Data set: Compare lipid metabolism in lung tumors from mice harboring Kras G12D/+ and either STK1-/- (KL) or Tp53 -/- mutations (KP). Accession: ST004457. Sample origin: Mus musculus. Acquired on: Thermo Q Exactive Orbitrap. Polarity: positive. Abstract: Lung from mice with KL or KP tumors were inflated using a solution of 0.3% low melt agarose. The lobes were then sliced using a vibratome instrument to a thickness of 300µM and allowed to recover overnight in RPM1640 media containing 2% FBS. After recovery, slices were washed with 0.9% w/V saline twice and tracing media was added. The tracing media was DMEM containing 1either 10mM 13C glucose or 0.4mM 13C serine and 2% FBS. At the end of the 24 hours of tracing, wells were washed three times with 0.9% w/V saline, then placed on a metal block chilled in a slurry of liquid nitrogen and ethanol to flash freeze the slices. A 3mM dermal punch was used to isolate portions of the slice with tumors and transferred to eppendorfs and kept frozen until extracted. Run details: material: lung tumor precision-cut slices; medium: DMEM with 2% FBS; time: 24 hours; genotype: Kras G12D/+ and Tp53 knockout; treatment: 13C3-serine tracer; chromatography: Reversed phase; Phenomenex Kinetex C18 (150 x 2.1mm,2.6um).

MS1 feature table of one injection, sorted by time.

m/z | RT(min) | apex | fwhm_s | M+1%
716.447 | 7.58 | 1.5e6 | 6 | 38
340.321 | 7.58 | 1.2e6 | 5 | 18
697.475 | 7.58 | 1.1e6 | 5 | 32
470.384 | 7.58 | 8.5e5 | 10 | 31
560.311 | 7.58 | 6.2e5 | 5 | 31
515.387 | 7.59 | 5.9e6 | 6 | 28
414.358 | 7.59 | 5.6e6 | 6 | 23
660.421 | 7.59 | 3.1e6 | 6 | 32
641.449 | 7.59 | 2.2e6 | 5 | 26
537.369 | 7.59 | 1.0e6 | 6 | 31
435.347 | 7.61 | 1.5e6 | 5 | 29
344.262 | 7.61 | 1.1e6 | 12 | 21
477.394 | 7.61 | 9.6e5 | 6 | 29
417.336 | 7.62 | 5.8e6 | 6 | 30
457.329 | 7.62 | 3.0e6 | 7 | 30
399.326 | 7.63 | 2.4e6 | 6 | 28
379.238 | 7.63 | 1.1e6 | 5 | 26
578.382 | 7.65 | 6.4e5 | 6 | 35
360.352 | 7.65 | 6.6e5 | 8 | -
502.291 | 7.67 | 4.3e6 | 6 | 26
348.290 | 7.67 | 9.8e5 | 6 | 21
548.371 | 7.67 | 9.5e5 | 6 | 31
452.373 | 7.68 | 5.9e6 | 6 | 28
653.449 | 7.68 | 5.3e6 | 10 | 29
688.499 | 7.68 | 1.7e6 | 6 | 40
693.455 | 7.68 | 1.4e6 | 6 | -
530.324 | 7.68 | 1.1e6 | 5 | 29
587.355 | 7.68 | 7.5e5 | 6 | 33
403.305 | 7.69 | 5.8e6 | 5 | 23
473.340 | 7.69 | 2.3e6 | 5 | 25
738.491 | 7.69 | 8.1e5 | 6 | 38
353.245 | 7.69 | 7.5e5 | 6 | 24
720.421 | 7.69 | 7.1e5 | 6 | 45
425.287 | 7.70 | 5.8e6 | 5 | 25
602.371 | 7.70 | 2.4e6 | 5 | 34
707.457 | 7.70 | 1.5e6 | 6 | 36
620.380 | 7.70 | 1.1e6 | 6 | 32
566.382 | 7.71 | 1.6e6 | 6 | 31
594.377 | 7.71 | 1.1e6 | 7 | 32
642.364 | 7.71 | 8.0e5 | 6 | 34
676.416 | 7.71 | 7.5e5 | 6 | 43
365.277 | 7.71 | 6.9e5 | 10 | 21
672.421 | 7.72 | 3.7e6 | 13 | 35
634.406 | 7.72 | 9.8e5 | 6 | 38
439.378 | 7.72 | 6.2e5 | 7 | 27
580.397 | 7.73 | 2.8e6 | 7 | 31
301.211 | 7.73 | 2.5e6 | 7 | 17
536.335 | 7.73 | 8.9e5 | 5 | 31
351.251 | 7.74 | 2.2e6 | 6 | 21
329.269 | 7.75 | 1.9e6 | 10 | 19
317.248 | 7.75 | 1.0e6 | 5 | 18
269.248 | 7.75 | 8.7e5 | 5 | 16
311.258 | 7.75 | 7.0e5 | 10 | 20
545.361 | 7.76 | 2.1e6 | 7 | 28
594.353 | 7.76 | 6.9e5 | 5 | 33
572.371 | 7.77 | 2.4e6 | 5 | 34
518.405 | 7.77 | 6.6e5 | 8 | -
734.497 | 7.79 | 6.9e5 | 5 | 36
389.269 | 7.80 | 9.0e5 | 6 | 24
504.343 | 7.81 | 5.6e6 | 5 | 26
514.381 | 7.81 | 1.5e6 | 6 | -
510.356 | 7.82 | 5.4e6 | 6 | 26
532.338 | 7.82 | 1.1e6 | 5 | 30
532.366 | 7.85 | 2.2e6 | 5 | 27
514.356 | 7.85 | 2.1e6 | 5 | 28
554.347 | 7.85 | 1.2e6 | 5 | 24
360.352 | 7.85 | 8.8e5 | 5 | 21
530.324 | 7.86 | 3.9e6 | 6 | 29
327.232 | 7.86 | 7.9e5 | 5 | 25
280.263 | 7.87 | 1.1e6 | 5 | 18
548.371 | 7.89 | 3.5e6 | 5 | 32
518.405 | 7.89 | 1.3e6 | 5 | 32
676.455 | 7.89 | 1.2e6 | 20 | 38
523.360 | 7.89 | 1.2e6 | 6 | 27
552.366 | 7.89 | 8.6e5 | 6 | 33
495.322 | 7.90 | 1.2e6 | 7 | 24
608.429 | 7.91 | 1.3e6 | 8 | 36
468.309 | 7.92 | 1.2e6 | 6 | 28
462.295 | 7.93 | 1.9e6 | 7 | 26
263.237 | 7.93 | 7.3e5 | 7 | 17
355.284 | 7.93 | 1.1e6 | 6 | 23
466.389 | 7.94 | 1.3e6 | 6 | 31
299.258 | 7.94 | 7.5e5 | 6 | 18
350.317 | 7.94 | 7.1e5 | 6 | 22
379.284 | 7.95 | 1.8e6 | 5 | 22
305.248 | 7.95 | 8.8e5 | 8 | 22
401.266 | 7.96 | 7.8e5 | 5 | 24
330.300 | 7.98 | 1.1e6 | 4 | 21
506.325 | 7.99 | 8.5e5 | 4 | 28
327.227 | 8.00 | 1.3e6 | 3 | -
338.342 | 8.00 | 6.5e5 | 6 | 22
506.361 | 8.00 | 1.4e6 | 6 | 29
620.410 | 8.02 | 8.0e5 | 5 | 34
530.359 | 8.03 | 7.1e5 | 5 | 26
508.377 | 8.04 | 2.8e6 | 6 | 27
546.353 | 8.07 | 3.3e6 | 6 | 28
1290.631 | 8.11 | 3.0e6 | 4 | 75
581.243 | 8.11 | 8.9e5 | 5 | 36
669.331 | 8.11 | 7.0e5 | 5 | 38
974.959 | 8.11 | 6.8e5 | 4 | 138
697.361 | 8.12 | 4.6e6 | 5 | 32
696.354 | 8.12 | 4.5e6 | 6 | -
1295.586 | 8.12 | 1.3e6 | 4 | 71
972.481 | 8.12 | 1.2e6 | 4 | 121
656.808 | 8.12 | 1.0e6 | 4 | 81
1273.604 | 8.12 | 6.9e5 | 4 | 77
675.261 | 8.13 | 1.6e6 | 6 | 36
669.486 | 8.13 | 1.2e6 | 12 | 40
668.347 | 8.13 | 6.8e5 | 6 | 39
681.480 | 8.16 | 6.7e5 | 9 | 36
678.471 | 8.17 | 3.8e6 | 9 | 42
608.393 | 8.17 | 2.1e6 | 6 | 37
504.307 | 8.18 | 1.1e6 | 6 | 24
808.571 | 8.18 | 1.1e6 | 9 | 50
676.417 | 8.18 | 8.4e5 | 6 | 37
622.409 | 8.19 | 6.1e6 | 7 | 37
732.479 | 8.19 | 1.1e6 | 7 | 39
636.461 | 8.20 | 2.0e6 | 14 | 34
566.382 | 8.23 | 1.2e6 | 6 | 32
580.361 | 8.28 | 1.1e6 | 6 | 37
562.327 | 8.31 | 2.0e6 | 6 | 29
1047.735 | 8.31 | 1.3e6 | 4 | 56
583.419 | 8.31 | 7.2e5 | 5 | 28
604.312 | 8.31 | 6.9e5 | 5 | 28
692.487 | 8.39 | 8.2e5 | 9 | 38
504.307 | 8.40 | 4.7e6 | 6 | 29
703.539 | 8.40 | 2.8e6 | 8 | 40
985.624 | 8.40 | 1.3e6 | 5 | 57
963.642 | 8.41 | 4.1e6 | 4 | 53
680.450 | 8.41 | 1.9e6 | 5 | 38
526.288 | 8.41 | 7.6e5 | 9 | 27
523.325 | 8.43 | 2.2e6 | 6 | 30
664.456 | 8.43 | 1.3e6 | 10 | 56
550.388 | 8.49 | 1.9e6 | 6 | 35
666.472 | 8.50 | 1.5e6 | 6 | 38
543.419 | 8.56 | 2.5e6 | 6 | 30
678.471 | 8.60 | 6.3e6 | 17 | 39
681.481 | 8.60 | 7.8e5 | 17 | -
685.482 | 8.61 | 7.8e5 | 5 | 38
849.695 | 8.73 | 1.3e6 | 5 | 59
732.479 | 8.73 | 8.7e5 | 14 | -
902.720 | 8.73 | 7.1e5 | 6 | 60
899.710 | 8.73 | 6.6e5 | 6 | 73
852.705 | 8.74 | 1.5e6 | 6 | 54
700.453 | 8.74 | 6.2e5 | 9 | 42
830.555 | 8.77 | 1.4e6 | 6 | 47
511.283 | 8.77 | 8.1e5 | 8 | -
530.358 | 8.77 | 7.0e5 | 6 | 33
565.400 | 8.78 | 2.6e6 | 6 | 30
508.376 | 8.79 | 6.4e6 | 5 | 30
538.387 | 8.79 | 1.6e6 | 5 | 31
542.412 | 8.79 | 1.2e6 | 5 | -
576.402 | 8.80 | 8.6e5 | 5 | 34
510.392 | 8.82 | 4.8e6 | 5 | 31
699.497 | 8.87 | 2.0e6 | 5 | 37
501.371 | 8.88 | 2.4e6 | 6 | 31
523.353 | 8.88 | 9.4e5 | 6 | 25
654.332 | 8.94 | 6.9e5 | 5 | 32
594.413 | 8.96 | 1.2e6 | 5 | 30
793.628 | 8.97 | 3.6e6 | 5 | 52
925.521 | 9.09 | 7.9e5 | 5 | 51
539.392 | 9.10 | 7.4e5 | 9 | 30
655.585 | 9.15 | 2.9e6 | 4 | 44
755.560 | 9.18 | 6.5e5 | 5 | 45
790.559 | 9.19 | 4.4e6 | 16 | 46
793.569 | 9.19 | 7.8e5 | 15 | 42
760.515 | 9.19 | 6.3e5 | 5 | 46
656.405 | 9.26 | 8.5e5 | 6 | 33
552.402 | 9.27 | 1.3e6 | 6 | 34
812.542 | 9.31 | 7.0e5 | 31 | -
620.428 | 9.31 | 6.8e5 | 5 | 34
948.330 | 9.32 | 1.1e6 | 5 | 43
862.625 | 9.32 | 6.6e5 | 6 | 51
657.235 | 9.38 | 2.7e6 | 5 | 28
1153.721 | 9.38 | 8.4e5 | 6 | 63
927.459 | 9.38 | 8.3e5 | 6 | 97
905.477 | 9.39 | 1.2e6 | 6 | 89
578.418 | 9.39 | 1.0e6 | 5 | 32
628.433 | 9.41 | 7.2e5 | 5 | 34
619.614 | 9.45 | 1.0e6 | 4 | 45
788.543 | 9.51 | 2.5e6 | 12 | 48
508.436 | 9.53 | 3.3e6 | 6 | 35
826.508 | 9.54 | 7.6e5 | 5 | 48
947.502 | 9.60 | 7.3e5 | 5 | 51
925.520 | 9.61 | 1.6e6 | 5 | 53
849.694 | 9.66 | 1.8e6 | 59 | 61
852.704 | 9.67 | 2.0e6 | 58 | 56
976.735 | 9.67 | 8.1e5 | 58 | -
604.433 | 9.68 | 1.6e6 | 6 | 36
903.722 | 9.69 | 9.0e5 | 78 | -
974.729 | 9.69 | 6.5e5 | 58 | -
622.444 | 9.71 | 4.9e6 | 5 | 33
826.507 | 9.71 | 1.1e6 | 6 | 40
625.454 | 9.71 | 6.6e5 | 5 | 28
973.725 | 9.71 | 9.1e5 | 59 | -
748.549 | 9.80 | 3.6e6 | 10 | 43
606.476 | 9.83 | 3.1e6 | 5 | 36
803.543 | 9.83 | 2.2e6 | 4 | 54
746.533 | 9.96 | 3.8e6 | 24 | 45
927.535 | 9.99 | 1.7e6 | 6 | 54
949.517 | 9.99 | 6.4e5 | 5 | 48
606.449 | 10.01 | 9.2e5 | 5 | 41
791.467 | 10.01 | 8.3e5 | 5 | 47
786.512 | 10.02 | 1.1e6 | 5 | 39
818.590 | 10.02 | 8.4e5 | 16 | 52
854.940 | 10.02 | 6.4e5 | 4 | 99
621.376 | 10.02 | 6.4e5 | 5 | 40
512.197 | 10.03 | 3.2e6 | 5 | 19
832.958 | 10.03 | 2.6e6 | 5 | 86
1153.720 | 10.03 | 1.8e6 | 7 | 65
860.313 | 10.03 | 1.5e6 | 5 | 36
1686.892 | 10.03 | 1.1e6 | 5 | 78
1664.910 | 10.04 | 6.8e5 | 6 | 87
749.543 | 10.05 | 2.8e6 | 5 | 44
620.491 | 10.05 | 6.6e5 | 5 | 41
759.929 | 10.08 | 2.4e6 | 6 | 86
722.532 | 10.08 | 7.2e5 | 5 | 43
862.624 | 10.09 | 3.2e6 | 6 | 54
657.234 | 10.10 | 5.6e6 | 5 | 30
774.564 | 10.10 | 1.8e6 | 16 | 41
1540.834 | 10.10 | 1.7e6 | 6 | 83
1518.852 | 10.10 | 1.4e6 | 6 | 77
1065.704 | 10.10 | 1.1e6 | 6 | 61
580.433 | 10.12 | 2.0e6 | 6 | 31
902.719 | 10.12 | 1.4e6 | 84 | -
521.456 | 10.12 | 8.2e5 | 8 | 42
664.602 | 10.16 | 1.4e6 | 47 | 50
694.501 | 10.17 | 1.7e6 | 6 | 36
776.232 | 10.17 | 6.3e5 | 4 | 65
1356.800 | 10.18 | 1.1e6 | 5 | 73
1378.782 | 10.18 | 9.1e5 | 5 | 74
571.396 | 10.18 | 7.5e5 | 5 | 40
772.548 | 10.19 | 3.2e6 | 8 | 47
899.710 | 10.19 | 1.4e6 | 82 | -
817.483 | 10.19 | 7.7e5 | 9 | 46
953.551 | 10.19 | 6.9e5 | 5 | 58
566.441 | 10.19 | 6.8e5 | 6 | 43
749.543 | 10.19 | 5.0e6 | 5 | 38
812.527 | 10.19 | 1.5e6 | 11 | 42
678.903 | 10.19 | 7.4e5 | 5 | 64
855.775 | 10.19 | 7.3e5 | 47 | -
852.765 | 10.20 | 6.4e5 | 44 | -
606.449 | 10.21 | 6.0e6 | 5 | 35
968.770 | 10.21 | 6.0e6 | 53 | 65
753.510 | 10.21 | 1.7e6 | 6 | -
1169.715 | 10.21 | 1.2e6 | 6 | 70
571.472 | 10.21 | 8.0e5 | 6 | 48
971.780 | 10.22 | 5.4e6 | 53 | 60
822.548 | 10.22 | 1.0e6 | 10 | 47
816.575 | 10.22 | 7.4e5 | 12 | 45
1191.697 | 10.22 | 7.1e5 | 5 | 63
551.468 | 10.23 | 8.1e5 | 6 | 33
1153.720 | 10.24 | 1.3e6 | 5 | 58
851.762 | 10.24 | 6.3e5 | 47 | -
1156.739 | 10.25 | 1.2e6 | 5 | 58
722.533 | 10.25 | 9.9e5 | 6 | 41
651.495 | 10.25 | 8.4e5 | 4 | 43
646.540 | 10.26 | 8.6e5 | 5 | 41
632.464 | 10.26 | 8.3e5 | 5 | 42
564.402 | 10.26 | 8.3e5 | 6 | -
547.472 | 10.31 | 2.4e6 | 10 | 39
736.512 | 10.31 | 7.1e5 | 7 | -
800.532 | 10.33 | 1.1e6 | 5 | 39
889.499 | 10.33 | 4.2e6 | 6 | 51
867.517 | 10.34 | 4.7e6 | 6 | 59
831.495 | 10.34 | 3.6e6 | 5 | 49
536.467 | 10.34 | 2.4e6 | 7 | 42
817.559 | 10.34 | 6.7e5 | 5 | 43
807.564 | 10.34 | 6.6e5 | 6 | 54
796.548 | 10.35 | 1.0e6 | 6 | -
649.407 | 10.35 | 8.2e5 | 4 | 33
650.475 | 10.36 | 5.6e6 | 6 | 37
775.557 | 10.36 | 9.4e5 | 5 | 41
825.506 | 10.37 | 4.8e6 | 5 | 53
860.543 | 10.37 | 3.9e6 | 6 | 52
843.518 | 10.37 | 2.1e6 | 5 | 54
865.499 | 10.37 | 1.7e6 | 6 | 58
807.496 | 10.37 | 1.4e6 | 5 | 61
755.517 | 10.37 | 1.2e6 | 7 | -
590.480 | 10.37 | 1.1e6 | 5 | 42
772.548 | 10.38 | 5.8e6 | 6 | 46
750.565 | 10.38 | 9.4e5 | 5 | 41
758.600 | 10.38 | 7.9e5 | 5 | 51
853.769 | 10.38 | 6.4e5 | 76 | -
819.517 | 10.39 | 3.8e6 | 6 | 48
783.496 | 10.39 | 2.8e6 | 5 | 50
783.564 | 10.39 | 2.0e6 | 6 | 53
585.240 | 10.39 | 1.1e6 | 5 | 24
836.543 | 10.39 | 5.6e6 | 6 | 49
841.499 | 10.39 | 3.1e6 | 5 | 46
854.538 | 10.39 | 1.4e6 | 6 | 43
850.542 | 10.39 | 1.1e6 | 7 | -
547.519 | 10.40 | 1.5e6 | 5 | 43
992.739 | 10.40 | 1.1e6 | 8 | 62
833.517 | 10.40 | 1.0e6 | 12 | 50
1171.731 | 10.40 | 6.3e5 | 5 | 59
759.495 | 10.41 | 8.6e5 | 6 | 55
777.506 | 10.42 | 2.6e6 | 5 | 35
754.512 | 10.42 | 1.2e6 | 9 | -
735.496 | 10.42 | 8.6e5 | 5 | 50
776.580 | 10.43 | 1.8e6 | 13 | -
771.517 | 10.43 | 9.0e5 | 4 | 45
793.499 | 10.43 | 7.9e5 | 6 | 48
788.543 | 10.43 | 7.6e5 | 11 | -
729.543 | 10.44 | 1.7e6 | 5 | 42
540.503 | 10.45 | 6.8e6 | 5 | 35
621.376 | 10.45 | 2.0e6 | 5 | 35
934.640 | 10.45 | 1.8e6 | 5 | 68
734.499 | 10.45 | 1.1e6 | 5 | -
632.465 | 10.46 | 6.2e6 | 6 | 41
673.527 | 10.46 | 2.3e6 | 6 | 40
621.487 | 10.46 | 7.5e5 | 13 | 51
726.516 | 10.46 | 7.2e5 | 11 | 24
879.499 | 10.46 | 7.1e5 | 6 | 50
597.487 | 10.47 | 3.8e6 | 7 | 38
762.527 | 10.47 | 3.1e6 | 7 | 47
874.544 | 10.47 | 1.7e6 | 11 | 54
857.517 | 10.47 | 1.4e6 | 11 | 57
745.501 | 10.48 | 1.9e6 | 6 | 46
725.512 | 10.48 | 1.7e6 | 12 | -
767.483 | 10.48 | 1.5e6 | 6 | 38
751.557 | 10.48 | 8.5e5 | 9 | 46
891.515 | 10.48 | 7.4e5 | 7 | 51
851.522 | 10.49 | 1.5e6 | 6 | 57
649.407 | 10.49 | 1.1e6 | 6 | 37
924.559 | 10.50 | 1.8e6 | 5 | 52
907.533 | 10.50 | 9.9e5 | 5 | 50
770.531 | 10.50 | 6.5e5 | 10 | 37
887.563 | 10.52 | 8.7e5 | 8 | -
902.562 | 10.53 | 6.3e5 | 7 | -
876.560 | 10.53 | 3.7e6 | 6 | 52
859.533 | 10.53 | 2.9e6 | 6 | -
881.515 | 10.53 | 1.4e6 | 6 | 47
905.514 | 10.53 | 1.0e6 | 5 | 56
777.584 | 10.53 | 8.9e5 | 11 | -
717.467 | 10.54 | 1.7e6 | 5 | 46
712.512 | 10.55 | 2.6e6 | 5 | 40
695.486 | 10.55 | 1.9e6 | 5 | 41
860.540 | 10.57 | 2.2e6 | 6 | 48
797.733 | 10.57 | 1.4e6 | 32 | -
671.503 | 10.57 | 1.1e6 | 5 | 53
827.522 | 10.57 | 1.1e6 | 8 | 46
680.522 | 10.57 | 1.0e6 | 5 | 43
880.554 | 10.57 | 9.1e5 | 21 | -
862.560 | 10.57 | 8.8e5 | 11 | 56
566.454 | 10.57 | 8.1e5 | 6 | 31
786.528 | 10.57 | 6.6e5 | 5 | -
778.523 | 10.58 | 5.4e6 | 17 | -
814.544 | 10.58 | 4.1e6 | 5 | 45
621.376 | 10.58 | 2.6e6 | 5 | 33
623.386 | 10.58 | 1.7e6 | 5 | 38
819.500 | 10.58 | 1.4e6 | 5 | 53
763.511 | 10.58 | 9.7e5 | 5 | -
720.517 | 10.59 | 3.5e6 | 5 | 37
781.532 | 10.59 | 8.1e5 | 10 | -
655.381 | 10.59 | 6.3e5 | 5 | 26
836.543 | 10.60 | 2.1e6 | 5 | 48
647.503 | 10.60 | 1.8e6 | 11 | 44
759.495 | 10.60 | 1.3e6 | 5 | 42
817.499 | 10.60 | 1.2e6 | 6 | 51
508.472 | 10.60 | 1.0e6 | 5 | 37
719.569 | 10.60 | 8.0e5 | 5 | 38
809.517 | 10.60 | 3.4e6 | 7 | 43
777.506 | 10.60 | 2.8e6 | 5 | -
795.517 | 10.60 | 2.1e6 | 7 | 43
843.515 | 10.60 | 1.6e6 | 11 | 49
826.543 | 10.61 | 2.3e6 | 7 | 46
812.544 | 10.62 | 3.0e6 | 6 | 49
819.517 | 10.62 | 8.6e5 | 7 | 51
831.499 | 10.63 | 1.2e6 | 7 | -
711.495 | 10.63 | 1.1e6 | 4 | 45
904.735 | 10.63 | 9.7e5 | 21 | -
928.577 | 10.63 | 8.4e5 | 9 | 42
771.517 | 10.64 | 5.0e6 | 5 | 47
700.491 | 10.64 | 2.9e6 | 6 | 44
793.499 | 10.64 | 2.7e6 | 4 | 52
729.506 | 10.64 | 9.5e5 | 6 | 44
780.527 | 10.64 | 8.8e5 | 8 | -
747.516 | 10.64 | 7.6e5 | 10 | 44
757.545 | 10.64 | 6.6e5 | 7 | 43
775.454 | 10.64 | 6.2e5 | 5 | 65
926.575 | 10.66 | 1.8e6 | 6 | 58
828.704 | 10.66 | 1.3e6 | 39 | 58
825.694 | 10.66 | 1.1e6 | 23 | 65
952.574 | 10.67 | 9.7e5 | 5 | 47
900.713 | 10.67 | 9.5e5 | 80 | -
876.521 | 10.67 | 7.7e5 | 4 | 34
903.574 | 10.67 | 2.1e6 | 7 | -
901.725 | 10.67 | 1.4e6 | 21 | -
1452.818 | 10.67 | 8.4e5 | 3 | 64
743.483 | 10.68 | 3.1e6 | 4 | 43
1430.836 | 10.68 | 2.1e6 | 6 | 86
715.921 | 10.68 | 1.1e6 | 5 | 83
608.464 | 10.69 | 3.0e6 | 6 | 37
678.496 | 10.69 | 9.6e5 | 6 | 24
905.514 | 10.70 | 4.3e6 | 4 | 48
857.547 | 10.70 | 3.8e6 | 7 | 40
664.491 | 10.70 | 2.0e6 | 6 | 43
839.562 | 10.70 | 1.9e6 | 12 | -
766.522 | 10.71 | 3.6e6 | 6 | 41
